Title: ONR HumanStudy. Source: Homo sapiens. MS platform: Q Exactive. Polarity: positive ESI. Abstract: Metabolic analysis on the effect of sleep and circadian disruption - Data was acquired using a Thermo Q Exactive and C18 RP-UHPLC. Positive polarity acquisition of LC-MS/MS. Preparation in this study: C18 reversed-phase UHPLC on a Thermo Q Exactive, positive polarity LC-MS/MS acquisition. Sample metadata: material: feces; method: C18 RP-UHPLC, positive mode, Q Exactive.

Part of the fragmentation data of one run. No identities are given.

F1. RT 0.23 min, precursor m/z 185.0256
Product m/z;I(rel)
84.9596;1000
98.9752;37
102.9701;239
116.9858;31
118.0023;56
119.0188;46
120.9808;112
124.0024;33
125.9862;84
127.0075;36
131.0190;100
133.0077;69
139.0075;94
143.0188;40
143.9968;241
145.0166;48
153.0049;44
154.0218;62
161.0293;36
162.0081;91
171.0153;38

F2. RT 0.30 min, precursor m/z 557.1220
Product m/z;I(rel)
85.0292;47
143.0188;69
155.0209;58
161.0291;61
169.0343;125
173.0293;61
185.0293;101
187.0450;119
211.0451;51
213.0241;36
215.0193;68
227.0398;94
231.0349;60
245.0501;363
246.0520;80
263.0602;44
271.0652;65
275.0240;214
276.0304;58
287.0236;58
305.0759;62
359.0450;38
365.1050;1000
366.1085;144
377.0558;79
395.0663;65
419.0666;34
437.0771;87

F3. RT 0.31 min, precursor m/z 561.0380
Product m/z;I(rel)
85.0284;123
127.0391;67
180.9774;133
198.9854;1000
199.9865;152
200.9831;107
216.9958;136
228.9955;193
240.9953;521
241.9973;114
242.9974;68
245.0507;110
259.0057;202
283.0056;508
284.0071;98
301.0160;587
302.0171;141
303.0202;70
319.0268;72
343.0273;708
344.0289;189
345.0260;112
362.0964;87
365.1060;92
403.0481;96
463.0690;466
464.0718;153
465.0693;72

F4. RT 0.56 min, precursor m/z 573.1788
Product m/z;I(rel)
97.0289;99
115.0400;60
205.0498;297
266.0771;60
267.0892;93
301.9032;46
329.0887;100
371.1379;232
393.2585;51
433.9703;57
443.0801;57
499.8308;59
511.1864;93
573.1793;1000

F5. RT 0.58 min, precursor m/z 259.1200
Product m/z;I(rel)
58.0655;1000
83.0499;406
85.0291;433
86.0972;621
95.0491;886
97.0285;486
97.0647;540
98.9849;474
99.0440;822
109.0652;512
111.0451;469
117.0546;949
123.0452;476
123.0819;405
123.1182;405
125.0598;963
127.0405;401
137.0596;728
151.0772;430
153.0565;396
165.0550;488
167.0705;490
172.9530;862
179.0705;538
181.0884;404
197.0830;404
207.0654;788
225.0755;661

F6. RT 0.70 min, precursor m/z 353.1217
Product m/z;I(rel)
60.0520;14
72.9201;15
84.0814;35
85.0287;23
97.0290;31
105.9256;14
137.0609;30
151.0402;19
233.0479;22
308.9033;23
353.1205;1000

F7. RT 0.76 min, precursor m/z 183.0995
Product m/z;I(rel)
72.9373;77
81.0699;21
84.9597;58
90.9476;36
93.0698;36
95.0490;66
95.0854;22
97.0647;69
99.0440;28
109.0646;24
111.0804;67
113.0595;23
113.9637;399
121.0648;89
123.0441;31
123.0804;31
125.0597;473
131.9743;191
137.0598;22
139.0754;123
141.0548;50
141.9586;83
141.9771;25
149.0596;72
159.9689;99
165.0896;43
167.0701;74
183.0992;1000

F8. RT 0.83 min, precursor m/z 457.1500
Product m/z;I(rel)
143.1081;44
154.9426;33
172.9535;46
183.1014;49
199.0667;107
203.0729;43
217.0779;100
245.0707;33
279.0292;218
297.0391;1000
297.1339;38
298.0468;114
315.0467;229

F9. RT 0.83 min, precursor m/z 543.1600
Product m/z;I(rel)
71.9324;141
97.0291;155
106.8718;170
118.1494;158
137.0617;782
143.1087;220
183.1021;244
239.1958;153
383.1005;1000

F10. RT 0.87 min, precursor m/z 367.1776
Product m/z;I(rel)
183.0767;32
183.0992;1000
184.1027;108
207.0627;207
209.0815;33
230.0845;36

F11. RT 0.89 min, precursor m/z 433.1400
Product m/z;I(rel)
123.0451;34
151.0408;57
181.0495;1000
182.0535;112
303.0907;125

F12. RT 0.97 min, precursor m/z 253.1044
Product m/z;I(rel)
55.9348;112
95.0500;52
123.0455;50
139.0407;71
151.0768;42
183.9123;144
201.9227;137
203.9417;72
211.9296;48
213.9226;1000
219.9345;31
231.9328;253
236.9384;155
237.0776;47
253.1042;879

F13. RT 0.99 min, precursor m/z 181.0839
Product m/z;I(rel)
56.9652;69
72.9373;145
83.0491;44
90.9476;99
93.0698;67
95.0490;91
99.0440;92
111.9683;63
113.9637;876
121.0648;45
123.0440;101
123.0804;51
131.9743;431
135.0804;65
137.0177;127
137.0599;57
139.0755;43
139.9817;59
141.0549;69
141.9586;203
146.0229;69
153.0308;44
159.0303;43
159.9690;246
163.0754;59
168.0361;83
176.9808;42
181.0839;1000

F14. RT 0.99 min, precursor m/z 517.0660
Product m/z;I(rel)
137.0612;38
139.0402;42
223.9781;34
237.9577;38
264.9834;85
265.9908;78
277.9895;71
314.9993;75
316.0062;76
325.0061;34
334.0169;82
338.0129;44
343.9973;1000
345.0075;245
362.0078;144
363.0211;39
476.0488;84
494.0589;32

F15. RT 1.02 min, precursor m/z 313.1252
Product m/z;I(rel)
69.0341;31
81.0342;57
85.0285;41
99.0449;32
109.0292;34
111.0449;50
114.0926;59
125.0614;81
139.0403;30
151.0390;1000
152.0441;82
169.0513;58
295.0842;74
313.1298;630

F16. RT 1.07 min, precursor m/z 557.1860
Product m/z;I(rel)
73.1016;46
131.9178;54
139.0405;106
172.9556;72
184.0290;51
185.0440;76
196.9507;58
260.9879;55
292.9764;260
297.1360;61
315.2968;56
329.0874;71
538.1319;61
557.1829;1000

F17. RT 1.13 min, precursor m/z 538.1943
Product m/z;I(rel)
123.0455;85
151.0409;211
165.0565;30
181.0515;33
197.0823;41
303.0853;1000
304.0889;179

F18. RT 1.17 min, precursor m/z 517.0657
Product m/z;I(rel)
123.0458;49
237.9593;55
252.9817;50
264.9793;104
265.9863;129
266.9939;40
277.9910;68
314.9989;77
316.0075;66
325.0050;62
334.0188;69
338.0132;46
343.9589;49
343.9973;1000
345.0014;267
362.0082;155
476.0412;90

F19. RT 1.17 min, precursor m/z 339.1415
Product m/z;I(rel)
99.0450;28
107.0869;16
139.0396;53
315.8889;40
321.1346;30
321.1702;18
323.1509;31
339.1410;1000

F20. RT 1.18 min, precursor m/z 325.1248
Product m/z;I(rel)
85.0288;28
97.0291;28
107.0862;21
109.0658;25
114.0925;36
139.0406;77
167.0717;32
197.0827;22
247.1207;23
307.1200;21
308.1228;25
309.1345;29
325.1253;1000

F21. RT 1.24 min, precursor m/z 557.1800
Product m/z;I(rel)
63.0530;73
97.0291;149
98.9355;80
139.0400;164
155.0717;76
175.0612;82
192.8196;74
250.0827;120
268.9759;87
283.1528;121
292.9765;434
297.1309;91
299.1476;82
310.9866;79
329.0865;96
345.0019;76
472.8351;90
476.4643;77
495.1885;83
557.1823;1000

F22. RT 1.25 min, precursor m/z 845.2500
Product m/z;I(rel)
123.0439;496
139.0390;1000
140.0432;37
147.0450;70
165.0544;217
291.0553;37
291.0854;875
292.0936;124

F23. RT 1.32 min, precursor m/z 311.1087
Product m/z;I(rel)
99.0446;31
111.0453;50
125.0612;59
139.0391;143
151.0389;1000
169.0517;68
295.1188;30
311.1132;460

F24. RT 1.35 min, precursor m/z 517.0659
Product m/z;I(rel)
77.9465;32
80.1102;30
85.0293;33
92.0725;31
97.0290;35
123.0467;42
139.0398;41
212.9868;39
237.9587;44
264.9808;71
265.9887;76
314.9970;47
338.0097;37
343.9971;1000
345.0010;273
362.0139;128
476.0455;65

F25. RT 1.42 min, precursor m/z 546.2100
Product m/z;I(rel)
65.0136;39
85.0288;69
97.0289;89
175.0410;53
176.1264;46
181.0517;64
187.0778;336
196.8487;48
204.0806;278
219.1012;1000
220.1084;205
225.0930;62
231.1014;457
232.1088;71
242.0915;54
249.1136;126
257.1196;204
285.1151;217
307.3252;45
313.1104;96
331.1223;191
349.1273;782
350.1365;219
355.6824;52
367.1445;76
385.1154;55

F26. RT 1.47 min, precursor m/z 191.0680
Product m/z;I(rel)
56.9655;84
105.0708;75
105.9628;715
107.0859;49
107.9596;402
116.9660;417
123.0814;30
123.9656;55
128.0210;77
131.0864;33
133.0648;214
135.0821;58
139.9821;552
144.9621;44
145.1025;53
147.0819;51
149.9525;175
150.0628;42
151.9497;104
154.9694;96
159.0685;32
161.0615;74
167.9642;149
167.9766;1000
168.9782;123
169.9616;92
169.9762;62
191.0681;371

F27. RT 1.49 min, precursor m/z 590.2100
Product m/z;I(rel)
62.0576;35
93.9336;32
137.0613;47
139.0406;58
159.0829;34
187.0764;39
201.0937;43
219.1037;59
225.0925;44
249.1115;1000
257.1211;41
277.1094;38
299.0956;146
301.1097;64
319.1226;174
329.1062;79
343.0862;185
345.0994;45
347.1177;42
357.1019;36
363.1136;53
365.1219;362
366.1304;66
375.1136;127
393.1227;140

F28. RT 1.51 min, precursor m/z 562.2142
Product m/z;I(rel)
167.0722;120
197.0992;104
201.0904;152
219.1049;142
225.0904;169
231.1048;207
241.0886;107
249.1156;239
257.1164;162
259.1009;90
269.0836;104
273.1142;71
285.1118;61
293.1432;113
297.0783;54
301.1111;196
319.1164;708
320.1259;179
329.1012;436
330.1103;119
331.1227;136
337.1271;1000
338.1304;221
347.1188;106
349.1282;358
365.1227;358
366.1331;87
367.1447;115

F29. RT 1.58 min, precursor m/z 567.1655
Product m/z;I(rel)
137.0608;202
144.9836;67
158.9973;186
177.0089;60
181.0517;133
203.0583;63
205.0505;244
221.0806;169
223.0935;422
249.1151;77
265.0266;84
283.1546;74
295.1166;99
301.0345;63
309.1345;259
329.0709;74
359.0927;59
369.1196;70
389.0918;76
405.1157;682
406.1257;85
407.1371;88
425.9167;75
472.7610;68
477.1855;245
549.1658;221
550.1699;97
567.1667;1000

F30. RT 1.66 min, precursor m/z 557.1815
Product m/z;I(rel)
69.0338;9
85.0291;16
97.0287;76
115.0399;20
151.0407;9
157.0513;50
169.0491;14
175.0606;23
185.0444;47
185.0833;17
189.0517;77
209.0782;169
250.0850;121
251.0877;88
267.0867;33
283.1550;40
297.1330;19
299.1516;10
329.0834;136
330.0905;12
413.1492;55
455.1583;10
495.1801;103
496.1939;17
497.1737;39
498.1730;15
515.8383;10
557.1834;1000

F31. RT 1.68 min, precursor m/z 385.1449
Product m/z;I(rel)
153.0560;37
159.0817;40
167.0703;289
173.0618;66
185.0831;95
187.0781;140
189.0936;74
193.0880;37
199.0786;70
205.0881;55
217.0887;66
219.1017;280
221.1191;37
225.0930;34
231.1013;356
232.1115;99
241.0887;31
249.1116;1000
250.1191;209
257.1210;72
285.1140;66
303.1264;69
331.1174;149
349.1293;169
367.1786;88

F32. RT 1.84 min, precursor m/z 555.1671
Product m/z;I(rel)
85.0286;41
137.0614;72
151.0407;69
167.0722;82
185.0447;97
187.0779;36
205.0889;60
219.1034;28
249.0728;279
249.1147;36
250.0801;62
267.0872;34
267.1246;73
277.1097;82
283.0993;32
283.1567;70
297.1342;74
311.1144;29
311.1507;66
315.1248;31
329.0836;225
330.0894;43
377.1605;186
411.1340;30
493.1679;118
525.1651;71
537.1653;29
555.1673;1000

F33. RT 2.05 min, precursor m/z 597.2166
Product m/z;I(rel)
167.0703;118
181.0495;42
233.0486;31
233.0583;49
233.0806;1000
234.0840;152
263.0909;245
264.0946;43
417.1537;60

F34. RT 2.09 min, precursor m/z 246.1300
Product m/z;I(rel)
81.0699;39
97.1011;41
99.0439;100
107.0854;44
109.0647;74
123.0806;57
125.0960;76
131.0854;61
133.1014;37
135.0803;40
141.0912;84
153.0909;102
159.0805;92
165.0911;108
167.1068;37
169.0859;1000
170.0892;121
183.1017;443
184.1050;63
187.0754;54
187.1117;43
189.0939;56
193.0861;111
193.1221;77
211.0963;200
211.1361;108
229.1063;453
230.1101;90

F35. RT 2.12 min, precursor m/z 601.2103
Product m/z;I(rel)
81.0339;45
85.0289;31
137.0611;31
151.0390;215
155.0719;61
167.0723;30
169.0513;65
181.0494;1000
182.0557;64
199.0631;69
205.0501;124
213.0763;65
233.1200;58
249.1155;52
271.1193;92
321.1372;50
325.0982;63
353.1609;65
357.1149;147
601.2094;499

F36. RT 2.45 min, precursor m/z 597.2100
Product m/z;I(rel)
85.0291;32
107.0502;40
127.0404;30
137.0598;68
151.0390;103
155.0718;37
167.0701;162
173.0617;39
181.0494;1000
182.0531;58
187.0782;36
191.0702;74
199.0632;33
205.0498;39
205.0856;70
217.0892;30
219.1041;43
233.0807;156
263.0945;46
267.1605;45
387.1510;31
417.1544;75
418.1630;30

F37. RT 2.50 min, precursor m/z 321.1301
Product m/z;I(rel)
69.0343;29
71.0498;28
95.0491;63
95.0854;33
97.0645;33
98.9753;33
99.0439;83
107.0856;33
109.0647;53
111.0805;40
121.0649;33
121.1026;28
123.0805;50
125.0598;36
125.0962;39
135.0809;40
137.0599;58
149.0980;30
151.0761;36
165.0908;40
167.0701;32
181.0495;34
181.0883;32
189.0909;32
219.1049;30
303.1243;29
305.1409;61
321.1346;1000

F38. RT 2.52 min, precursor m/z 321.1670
Product m/z;I(rel)
59.0495;457
81.0700;347
93.0697;357
95.0491;746
95.0855;390
97.0648;458
99.0440;1000
107.0867;349
109.0649;526
111.0815;396
119.0855;322
121.1026;312
123.0805;632
125.0963;421
135.0804;454
137.0596;797
139.0754;328
141.0925;311
147.0821;313
149.0980;320
153.0909;396
161.0981;327
165.0930;507
177.0914;316
181.0496;375
227.1307;324
305.1408;711
305.1779;370

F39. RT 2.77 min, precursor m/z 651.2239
Product m/z;I(rel)
81.0342;52
123.0812;40
131.0502;52
137.0607;89
151.0406;162
167.0714;80
181.0498;375
193.0887;54
203.0343;57
205.0501;162
207.0676;57
219.0653;50
220.0341;714
221.0405;69
234.0850;326
235.0945;66
277.1082;42
307.1532;58
309.1701;48
335.1503;47
339.1811;83
351.1824;92
359.1536;81
365.0892;169
429.0121;42
439.1277;67
451.4226;42
651.2252;1000

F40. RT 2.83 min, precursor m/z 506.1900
Product m/z;I(rel)
71.0493;131
97.0282;31
113.0598;50
127.0752;170
131.0703;73
137.0596;35
145.0858;1000
146.0893;89
181.0493;163
191.0938;54

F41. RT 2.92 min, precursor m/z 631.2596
Product m/z;I(rel)
121.0648;52
155.0700;49
181.0494;1000
182.0527;106
199.0599;66
217.1221;87
235.1324;103
253.1427;94
343.1013;42

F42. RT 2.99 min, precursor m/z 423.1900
Product m/z;I(rel)
81.0707;477
93.0707;450
95.0489;495
95.0854;532
97.0647;637
99.0440;799
107.0863;453
109.0649;710
109.1022;386
111.0804;487
123.0436;845
123.0805;714
125.0599;507
125.0962;1000
127.0769;433
135.0820;433
139.0771;428
149.0979;397
151.0771;373
161.0983;441
163.0761;376
165.0930;400
167.0701;833
177.0931;370
181.0492;642
183.1036;408
223.0975;507
405.1944;692

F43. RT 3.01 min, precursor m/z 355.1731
Product m/z;I(rel)
81.0698;260
95.0489;345
95.0853;329
97.0645;250
99.0439;522
107.0853;278
109.0647;408
111.0802;282
123.0803;386
125.0595;329
125.0960;402
135.0804;310
137.0613;261
139.0752;256
149.0959;250
153.0908;273
161.0596;219
165.0932;261
167.1066;268
181.0493;346
181.0884;228
183.1014;255
195.1021;262
209.1201;315
303.1630;367
321.1682;364
337.1677;333
355.1779;1000

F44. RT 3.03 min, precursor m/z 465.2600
Product m/z;I(rel)
81.0699;113
95.0853;119
99.0439;160
107.0854;114
109.0659;110
123.0804;253
125.0975;110
135.0805;96
137.0597;145
139.0751;93
141.0929;109
143.0719;88
149.0960;92
151.0751;148
163.0770;111
165.0927;89
167.0700;173
167.1068;96
175.0972;93
207.1007;130
209.0785;104
213.1150;120
225.0739;95
243.1260;110
251.1246;112
265.1087;130
447.2353;134
465.2547;1000

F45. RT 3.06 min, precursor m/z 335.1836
Product m/z;I(rel)
71.0499;52
81.0699;72
83.0498;52
85.0646;74
93.0698;60
95.0491;86
95.0856;69
97.0648;55
99.0439;131
107.0490;78
107.0854;108
109.0646;102
111.0441;91
119.0857;67
123.0804;109
125.0597;67
125.0960;140
127.0767;57
135.0803;61
147.0802;52
149.0961;63
153.0908;74
165.0907;59
181.0494;66
189.1145;105
317.1786;57
319.1570;62
335.1877;1000

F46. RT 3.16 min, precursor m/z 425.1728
Product m/z;I(rel)
71.0493;457
81.0698;519
85.0647;538
93.0696;438
95.0491;659
95.0854;619
97.0657;483
99.0439;1000
107.0865;706
109.0646;862
111.0804;610
119.0869;427
121.0646;450
123.0805;922
125.0610;424
125.0960;961
127.0756;499
135.0802;610
137.0598;441
149.0962;433
151.0769;409
153.0909;636
163.1137;385
165.0907;770
179.1088;395
183.1013;480
195.0626;794
209.0816;816

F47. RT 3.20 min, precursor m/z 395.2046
Product m/z;I(rel)
71.0493;152
81.0700;136
85.0647;133
93.0697;137
95.0490;162
95.0853;151
97.0647;159
99.0439;304
107.0855;229
109.0648;212
109.1012;138
111.0803;192
119.0868;130
121.1012;150
123.0435;166
123.0804;246
125.0595;188
125.0961;377
127.0756;135
127.1132;151
133.1010;131
135.0805;169
149.0979;193
153.0907;181
163.1116;135
165.0909;176
209.1170;219
395.2033;1000

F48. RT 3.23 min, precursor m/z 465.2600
Product m/z;I(rel)
81.0703;412
93.0698;521
95.0490;564
95.0852;445
97.1010;420
99.0438;562
107.0862;408
109.0647;447
111.0814;385
123.0802;773
125.0959;898
135.0804;462
149.0974;411
151.0744;421
153.0923;413
165.0901;499
167.0713;402
183.1035;395
189.1142;608
207.1028;367
227.1271;1000
245.1379;846
249.1126;372
251.0878;421
251.1248;722
309.1694;564
349.1654;441
351.1772;727

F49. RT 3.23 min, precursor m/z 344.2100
Product m/z;I(rel)
59.0495;1000
81.0699;427
95.0489;373
95.0854;505
97.0647;417
97.1010;359
99.0439;743
107.0854;525
111.0802;411
123.0804;694
125.0596;687
125.0960;710
127.0753;436
139.0752;368
141.0927;486
143.1065;447
151.0751;553
181.0496;374
183.1015;503
209.1171;377
225.1115;418
267.1581;392
284.0674;365
291.1626;603
291.1988;383
309.1734;943
315.0488;511
327.1801;386

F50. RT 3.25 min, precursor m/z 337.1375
Product m/z;I(rel)
81.0699;502
93.0698;603
95.0490;572
95.0853;675
97.0646;438
99.0438;925
107.0490;706
107.0855;718
109.0647;759
111.0804;577
119.0853;495
123.0803;775
125.0596;534
125.0960;859
135.0804;551
137.0596;425
137.0963;444
141.0912;433
149.0604;471
151.0751;509
153.0928;750
165.0929;583
173.0571;1000
183.1038;485
277.1420;440
303.1623;514
319.1576;726
321.1729;579

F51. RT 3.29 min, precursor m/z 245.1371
Product m/z;I(rel)
55.0546;316
57.0343;194
67.0545;226
69.0343;71
69.0705;129
79.0550;159
81.0699;287
83.0856;295
85.0654;116
93.0707;190
95.0862;186
97.1011;805
99.0445;70
107.0501;157
107.0855;288
109.1024;145
111.0817;130
121.1023;116
124.0872;206
125.0960;1000
135.0819;136
153.0929;149
167.1091;127
171.1035;160
176.9744;190
189.1121;751
198.1859;99
227.1310;203
